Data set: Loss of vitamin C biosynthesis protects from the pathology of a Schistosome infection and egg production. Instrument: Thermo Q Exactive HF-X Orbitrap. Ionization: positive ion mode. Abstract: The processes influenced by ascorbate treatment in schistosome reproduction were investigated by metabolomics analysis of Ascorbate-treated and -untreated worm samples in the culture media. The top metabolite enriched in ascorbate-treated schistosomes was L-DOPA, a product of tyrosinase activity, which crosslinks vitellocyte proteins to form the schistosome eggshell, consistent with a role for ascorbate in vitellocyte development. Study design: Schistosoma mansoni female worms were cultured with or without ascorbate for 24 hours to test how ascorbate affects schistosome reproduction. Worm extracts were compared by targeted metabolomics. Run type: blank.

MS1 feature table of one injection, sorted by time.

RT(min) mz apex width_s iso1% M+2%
2.25 562.844 1.1e5 24 - -
2.25 325.848 7.9e4 11 - -
2.25 680.572 7.1e4 10 - -
2.25 484.382 6.7e4 7 - -
2.27 414.320 1.6e5 34 - -
2.27 172.096 7.5e4 6 - -
2.27 104.992 6.8e4 9 - -
2.27 440.356 6.1e4 21 - -
2.29 176.128 4.2e5 23 - -
2.29 173.078 3.8e5 25 - -
2.29 212.101 2.6e5 7 - -
2.29 606.868 2.0e5 27 - -
2.29 155.081 1.6e5 15 - -
2.29 166.091 1.5e5 9 - -
2.29 288.252 1.4e5 40 - -
2.29 274.273 1.4e5 23 - -
2.29 150.055 1.2e5 22 - -
2.29 228.232 7.6e4 19 - -
2.29 194.084 7.3e4 14 - -
2.29 109.064 7.0e4 10 - -
2.29 738.946 6.3e4 13 - -
2.31 370.294 1.3e5 39 - -
2.33 142.086 9.4e4 10 - -
2.33 213.123 5.7e4 7 - -
2.35 144.102 5.9e5 30 - -
2.35 162.112 5.3e5 26 - -
2.35 136.112 1.3e5 34 - -
2.35 116.053 9.2e4 14 - -
2.35 319.165 7.6e4 11 - -
2.37 235.164 4.2e5 5 - -
2.37 244.201 3.5e5 5 - -
2.37 257.146 3.2e5 6 - -
2.37 98.096 1.9e5 18 - -
2.37 171.113 1.8e5 9 - -
2.37 300.201 1.8e5 22 - -
2.37 350.011 1.5e5 30 - -
2.37 236.122 9.4e4 13 - -
2.37 443.272 7.4e4 7 - -
2.37 179.081 7.2e4 10 - -
2.39 246.133 2.4e5 26 - -
2.39 117.102 2.0e5 19 - -
2.39 342.336 1.2e5 8 - -
2.39 187.126 9.5e4 19 - -
2.39 372.100 8.6e4 19 - -
2.39 297.241 7.3e4 10 - -
2.39 496.419 7.1e4 9 - -
2.39 432.248 5.8e4 11 - -
2.41 212.100 2.1e5 16 - -
2.41 146.983 1.8e5 17 - -
2.41 399.249 1.3e5 22 - -
2.41 547.401 8.9e4 24 - -
2.43 144.985 3.5e5 15 - -
2.43 212.164 1.1e5 33 - -
2.43 89.107 1.1e5 10 - -
2.43 221.084 6.8e4 9 - -
2.43 129.066 5.4e4 8 - -
2.43 77.872 5.0e4 8 - -
2.44 144.978 2.4e5 3 - -
2.44 96.044 2.2e5 18 - -
2.44 99.044 7.2e4 14 - -
2.44 420.331 6.4e4 9 - -
2.46 650.393 2.2e5 25 - -
2.46 286.310 1.2e5 19 - -
2.46 678.473 1.1e5 8 - -
2.46 167.106 9.2e4 10 - -
2.46 396.331 8.3e4 9 - -
2.46 205.108 8.3e4 8 - -
2.46 98.984 7.7e4 7 - -
2.48 207.124 2.1e5 51 - -
2.48 482.404 1.3e5 36 - -
2.48 468.388 7.9e4 18 - -
2.48 209.013 6.9e4 9 - -
2.50 415.210 2.4e5 41 - -
2.50 274.237 1.7e5 16 - -
2.50 496.302 1.5e5 14 - -
2.50 760.583 1.2e5 23 - -
2.50 536.163 1.1e5 52 - -
2.50 485.357 9.2e4 26 - -
2.50 202.107 8.7e4 18 - -
2.50 355.069 6.9e4 6 - -
2.52 208.169 3.0e5 24 - -
2.52 365.206 1.3e5 21 - -
2.52 331.230 1.2e5 21 - -
2.52 124.058 1.0e5 8 - -
2.52 244.226 7.1e4 10 - -
2.52 211.132 4.7e4 7 - -
2.54 165.113 4.7e5 28 - -
2.54 166.097 3.9e5 28 - -
2.54 144.979 2.7e5 8 - -
2.54 193.133 1.3e5 32 - -
2.54 219.133 7.4e4 7 - -
2.56 284.185 1.8e5 13 - -
2.56 144.987 1.5e5 10 - -
2.56 313.175 1.1e5 34 - -
2.56 179.063 1.1e5 19 - -
2.56 352.009 1.0e5 15 - -
2.56 200.164 8.1e4 13 - -
2.56 541.430 6.3e4 7 - -
2.56 281.821 5.9e4 6 - -
2.58 144.950 2.3e5 16 - -
2.58 194.154 2.3e5 30 - -
2.58 716.433 1.7e5 8 - -
2.58 189.113 1.6e5 14 - -
2.58 96.081 1.3e5 31 - -
2.58 268.883 8.5e4 13 - -
2.58 205.993 6.9e4 8 - -
2.60 322.847 1.2e6 36 - -
2.60 86.060 6.4e5 24 - -
2.60 694.923 1.4e5 13 - -
2.60 259.917 1.1e5 11 - -
2.60 170.985 9.0e4 15 - -
2.60 650.436 8.3e4 9 - -
2.62 502.709 7.5e5 9 - -
2.62 411.779 5.7e5 13 - -
2.62 103.956 4.8e5 13 - -
2.62 346.330 4.2e5 41 29 -
2.62 593.640 3.5e5 9 - -
2.62 500.712 3.3e5 11 - -
2.62 506.706 3.1e5 9 - -
2.62 204.101 3.0e5 32 - -
2.62 502.372 2.6e5 22 - -
2.62 628.381 2.5e5 10 - -
2.62 317.040 2.2e5 21 - -
2.62 168.922 2.1e5 14 - -
2.62 194.886 1.7e5 7 - -
2.62 684.570 1.6e5 7 - -
2.62 209.164 1.4e5 11 - -
2.62 680.575 1.4e5 7 - -
2.62 147.055 1.3e5 22 - -
2.62 213.052 1.3e5 23 - -
2.62 383.217 1.3e5 17 - -
2.62 203.995 1.2e5 23 - -
2.62 192.888 1.2e5 18 - -
2.62 589.643 1.2e5 14 - -
2.62 170.920 1.0e5 33 - -
2.62 648.379 9.7e4 6 - -
2.62 261.916 9.6e4 11 - -
2.62 283.819 9.3e4 27 - -
2.62 518.818 8.6e4 9 - -
2.63 104.107 1.3e6 5 - -
2.63 413.777 1.2e6 10 - -
2.63 200.200 1.0e6 19 14 -
2.63 415.775 8.7e5 14 - -
2.63 504.708 7.7e5 9 - -
2.63 230.247 5.6e5 8 - -
2.63 128.126 4.9e5 7 - -
2.63 100.075 3.5e5 8 - -
2.63 591.641 3.3e5 8 - -
2.63 354.284 3.2e5 52 - -
2.63 257.149 3.0e5 6 - -
2.63 143.118 2.6e5 7 - -
2.63 546.398 2.2e5 55 - -
2.63 155.154 2.2e5 22 - -
2.63 270.315 2.0e5 13 - -
2.63 99.091 1.8e5 19 - -
2.63 622.406 1.7e5 16 - -
2.63 650.895 1.6e5 7 - -
2.63 298.346 1.4e5 19 - -
2.63 108.057 1.4e5 13 - -
2.63 336.192 1.2e5 17 - -
2.63 372.750 1.1e5 9 - -
2.63 328.841 1.0e5 9 - -
2.65 160.133 1.4e6 7 7 -
2.65 369.180 3.3e5 8 - -
2.65 120.080 2.8e5 8 - -
2.65 131.081 2.2e5 12 - -
2.65 158.081 1.9e5 15 - -
2.65 594.375 1.7e5 9 - -
2.67 703.573 1.3e6 8 39 -
2.67 227.175 1.3e6 8 20 -
2.67 192.159 6.8e5 44 - -
2.67 340.258 6.7e5 7 - -
2.67 302.268 4.3e5 24 24 -
2.67 300.289 4.1e5 8 - -
2.67 258.278 3.0e5 9 - -
2.67 285.289 2.6e5 8 - -
2.67 590.424 2.2e5 56 - -
2.67 628.882 1.9e5 14 - -
2.67 675.542 1.8e5 8 - -
2.67 584.856 1.6e5 5 - -
2.67 296.294 1.5e5 8 - -
2.67 328.320 1.3e5 9 - -
2.69 570.354 1.5e6 6 27 -
2.69 438.502 1.4e6 6 39 -
2.69 206.138 1.2e6 6 - -
2.69 190.143 1.0e6 6 - -
2.69 494.565 9.5e5 6 37 -
2.69 453.342 7.6e5 6 20 -
2.69 360.201 7.1e5 6 - -
2.69 114.037 6.6e5 6 - -
2.69 282.278 6.2e5 8 - -
2.69 410.471 6.2e5 6 36 -
2.69 268.263 5.6e5 6 - -
2.69 572.369 5.0e5 6 - -
2.69 285.132 4.7e5 6 - -
2.69 218.174 4.5e5 10 - -
2.69 292.190 4.3e5 7 - -
2.69 225.430 3.9e5 10 - -
2.69 586.291 3.8e5 5 - -
2.69 284.221 3.5e5 6 - -
2.69 310.200 3.5e5 9 - -
2.69 302.159 3.3e5 6 - -
2.69 218.138 3.3e5 6 - -
2.69 399.357 3.1e5 3 - -
2.69 98.071 3.0e5 8 - -
2.69 606.367 2.9e5 23 - -
2.69 323.088 2.7e5 7 - -
2.69 309.253 2.5e5 18 - -
2.69 165.075 2.5e5 7 - -
2.69 146.117 2.5e5 11 - -
2.69 536.575 2.3e5 14 - -
2.69 458.346 2.3e5 9 - -
2.69 246.206 2.2e5 11 - -
2.69 536.370 2.2e5 6 - -
2.69 286.164 1.6e5 6 - -
2.69 452.518 1.3e5 7 - -
2.69 230.174 1.2e5 8 - -
2.69 216.159 8.5e4 22 - -
2.71 309.126 1.2e6 6 31 -
2.71 550.386 1.1e6 6 20 -
2.71 184.073 9.9e5 5 - -
2.71 510.391 9.5e5 5 - -
2.71 240.232 9.3e5 5 - -
2.71 343.295 9.3e5 6 - -
2.71 262.201 9.2e5 6 - -
2.71 568.338 9.0e5 5 23 -
2.71 169.133 8.2e5 6 - -
2.71 97.039 7.9e5 5 - -
2.71 371.326 7.6e5 6 - -
2.71 480.343 7.3e5 5 29 -
2.71 562.326 7.2e5 6 - -
2.71 735.457 6.7e5 5 - -
2.71 118.065 6.2e5 5 - -
2.71 506.359 6.0e5 5 - -
2.71 534.295 6.0e5 5 - -
2.71 548.370 5.8e5 5 - -
2.71 508.339 5.7e5 8 - -
2.71 198.185 5.3e5 5 - -
2.71 225.428 5.2e5 9 - -
2.71 274.164 5.1e5 5 - -
2.71 330.190 4.2e5 16 - -
2.71 148.096 4.1e5 7 - -
2.71 707.426 3.7e5 3 - -
2.71 701.559 3.4e5 10 45 -
2.71 81.070 3.3e5 6 - -
2.71 560.310 3.1e5 6 - -
2.71 111.091 3.1e5 9 - -
2.71 373.061 3.0e5 7 - -
2.71 733.442 3.0e5 7 - -
2.71 382.440 2.9e5 5 - -
2.71 220.117 2.7e5 10 - -
2.71 552.400 2.3e5 6 - -
2.71 538.386 2.2e5 5 - -
2.71 357.087 2.2e5 7 - -
2.71 352.132 2.0e5 7 - -
2.71 180.174 2.0e5 5 - -
2.71 186.054 2.0e5 15 - -
2.71 300.470 1.9e5 9 - -
2.71 87.044 1.9e5 12 - -
2.71 694.420 1.8e5 22 - -
2.71 480.549 1.8e5 10 - -
2.71 111.044 1.7e5 9 - -
2.71 142.086 1.7e5 16 - -
2.71 155.106 1.5e5 9 - -
2.71 77.871 1.4e5 12 - -
2.71 129.065 1.2e5 15 - -
2.71 278.174 9.1e4 7 - -
2.73 130.086 1.3e6 6 - -
2.73 482.323 1.1e6 5 18 -
2.73 482.359 1.0e6 5 - -
2.73 153.091 6.1e5 6 - -
2.73 518.321 6.1e5 6 - -
2.73 176.127 6.0e5 7 - -
2.73 468.307 5.5e5 5 - -
2.73 694.463 4.8e5 3 - -
2.73 200.128 4.2e5 5 - -
2.73 245.095 3.8e5 5 - -
2.73 215.139 3.3e5 6 - -
2.73 181.097 2.7e5 6 - -
2.73 283.117 2.7e5 9 - -
2.73 242.149 2.7e5 5 - -
2.73 208.096 2.6e5 5 - -
2.73 560.331 2.3e5 6 - -
2.73 97.076 2.2e5 10 - -
2.73 248.059 2.0e5 5 - -
2.73 93.057 2.0e5 7 - -
2.73 110.071 1.8e5 10 - -
2.73 301.127 1.5e5 8 - -
2.73 213.093 1.2e5 7 - -
2.73 153.064 1.2e5 10 - -
2.73 134.081 1.1e5 14 - -
2.73 307.114 1.1e5 16 - -
2.75 138.055 1.3e6 7 - -
2.75 171.112 1.2e6 43 - -
2.75 207.112 6.3e5 7 - -
2.75 350.120 4.8e5 5 - -
2.75 366.094 3.2e5 5 - -
2.75 666.433 2.6e5 6 - -
2.75 205.118 1.9e5 8 - -
2.75 193.133 1.7e5 6 - -
2.75 212.164 1.7e5 8 - -
2.75 245.099 1.4e5 8 - -
2.75 202.233 1.2e5 3 - -
2.75 260.160 7.8e4 30 - -
2.77 113.071 2.5e5 14 - -
2.77 84.044 2.1e5 36 - -
2.77 212.037 1.6e5 24 - -
2.77 160.096 1.2e5 6 - -
2.79 353.115 2.8e5 31 - -
2.79 485.357 6.9e4 11 - -
2.79 547.402 6.7e4 30 - -
2.80 188.091 3.3e5 14 - -
2.80 204.123 9.1e4 11 - -
2.80 215.102 7.2e4 6 - -
2.82 236.115 2.5e5 9 - -
2.82 257.100 1.8e5 14 - -
2.82 123.079 1.7e5 28 - -
2.82 409.161 1.1e5 8 - -
2.82 405.198 9.7e4 41 - -
2.82 259.128 8.8e4 17 - -
2.82 153.065 7.0e4 8 - -
2.82 135.117 5.2e4 8 - -
2.84 251.150 1.5e6 17 - -
2.84 219.133 2.6e5 32 - -
2.84 87.092 2.1e5 27 - -
2.84 158.117 2.0e5 11 - -
2.84 88.112 1.3e5 14 - -
2.84 106.086 1.2e5 11 - -
2.84 126.055 1.1e5 21 - -
2.84 156.138 1.1e5 6 - -
2.84 213.093 1.0e5 19 - -
2.84 110.060 9.0e4 23 - -
2.84 108.057 7.9e4 23 - -
2.84 246.144 6.1e4 33 - -
2.84 129.110 5.1e4 11 - -
2.84 274.903 5.1e4 9 - -
2.86 95.060 1.5e6 44 5 -
2.86 119.089 5.1e5 35 - -
2.86 189.123 2.6e5 15 - -
2.86 212.037 1.8e5 38 - -
2.86 235.112 1.6e5 5 - -
2.86 226.118 1.4e5 8 - -
2.86 187.126 1.4e5 25 - -
2.86 139.123 9.8e4 34 - -
2.86 252.047 8.9e4 8 - -
2.86 212.113 8.4e4 15 - -
2.86 118.079 5.3e4 10 - -
2.86 101.059 5.1e4 11 - -
2.88 235.126 1.8e5 10 - -
2.88 120.065 1.4e5 9 - -
2.88 126.066 1.0e5 8 - -
2.88 675.258 8.5e4 17 - -
2.88 185.128 8.3e4 10 - -
2.88 98.919 8.0e4 15 - -
2.88 174.148 6.1e4 14 - -
2.90 122.081 1.5e6 39 - -
2.90 175.107 1.4e5 11 - -
2.90 233.149 1.3e5 17 - -
2.90 445.163 1.1e5 19 - -
2.90 133.105 9.7e4 40 - -
2.90 235.080 9.4e4 27 - -
2.90 235.128 8.6e4 7 - -
2.90 235.107 7.2e4 5 - -
2.90 369.121 5.8e4 9 - -
2.90 242.175 5.4e4 10 - -
2.92 156.042 1.1e6 13 - -
2.92 104.107 1.1e6 13 - -
2.92 162.112 9.6e5 23 - -
2.92 112.087 7.1e5 25 - -
2.92 244.201 2.6e5 25 - -
2.92 252.153 1.8e5 14 - -
2.92 72.081 1.1e5 32 - -
2.92 99.091 1.0e5 6 - -
2.92 97.065 9.6e4 34 - -
2.92 452.321 4.5e4 7 - -
2.94 140.068 1.5e6 7 - -
2.94 257.146 3.4e5 10 - -
2.94 209.092 1.3e5 14 - -
2.96 115.086 2.0e5 25 - -
2.96 170.080 9.4e4 9 - -
2.96 303.199 6.5e4 5 - -
2.96 599.388 5.5e4 7 - -
2.98 99.055 8.4e5 125 - -
2.98 150.112 3.1e5 18 - -
2.98 212.089 2.9e5 18 - -
2.98 150.055 1.8e5 15 - -
2.98 207.017 1.8e5 23 - -
2.98 213.123 1.3e5 26 - -
2.98 195.087 1.3e5 33 - -
2.98 382.439 1.1e5 7 - -
2.98 562.342 7.2e4 18 - -
2.98 400.243 6.5e4 41 - -
2.98 255.158 5.7e4 9 - -
2.98 167.106 4.8e4 7 - -
2.99 239.105 5.0e5 38 - -
2.99 168.065 3.3e5 23 - -
2.99 212.152 1.9e5 26 - -
2.99 189.113 1.4e5 23 - -
2.99 147.983 7.7e4 30 - -
2.99 158.040 7.5e4 24 - -
